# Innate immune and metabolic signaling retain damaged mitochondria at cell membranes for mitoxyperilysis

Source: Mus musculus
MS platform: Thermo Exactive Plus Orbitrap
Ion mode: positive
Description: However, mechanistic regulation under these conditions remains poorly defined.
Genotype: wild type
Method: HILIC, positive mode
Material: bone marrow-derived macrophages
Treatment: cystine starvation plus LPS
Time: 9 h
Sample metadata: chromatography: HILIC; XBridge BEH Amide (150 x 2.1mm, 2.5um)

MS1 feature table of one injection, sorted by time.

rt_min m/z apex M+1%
15.22 657.2325 2.6e6 26
15.22 711.0666 2.3e6 -
15.22 342.0430 1.9e6 -
15.22 285.0459 1.5e6 -
15.22 292.1016 1.4e6 -
15.22 444.0553 1.3e6 -
15.22 153.0404 1.1e6 -
15.22 135.0298 1.0e6 -
15.22 153.0534 1.0e6 -
15.22 287.0430 9.5e5 -
15.22 393.0490 9.5e5 -
15.22 283.0489 8.7e5 -
15.22 111.0915 8.7e5 -
15.22 184.9327 8.0e5 -
15.22 136.0754 7.5e5 -
15.22 181.0372 7.3e5 -
15.22 126.0218 6.9e5 -
15.22 262.1639 6.0e5 -
15.22 186.9297 5.4e5 -
15.22 285.0954 4.5e5 -
15.22 72.0807 4.1e5 -
15.22 497.0585 4.0e5 -
15.22 450.0465 3.8e5 -
15.22 232.0429 3.6e5 -
15.22 99.0135 2.8e5 -
15.22 139.1227 2.8e5 -
15.22 148.0965 2.2e5 -
15.26 132.1208 2.2e6 -
15.26 154.0841 6.1e5 -
15.30 498.6095 3.5e5 -
15.30 616.5224 3.5e5 -
15.30 500.6066 3.2e5 -
15.30 560.5617 2.6e5 -
15.30 502.6040 2.5e5 -
15.30 674.4800 2.3e5 -
15.30 496.6126 2.2e5 -
15.30 618.5194 2.0e5 -
15.33 202.8558 9.4e5 -
15.33 80.9664 2.8e5 -
15.33 556.5676 2.7e5 -
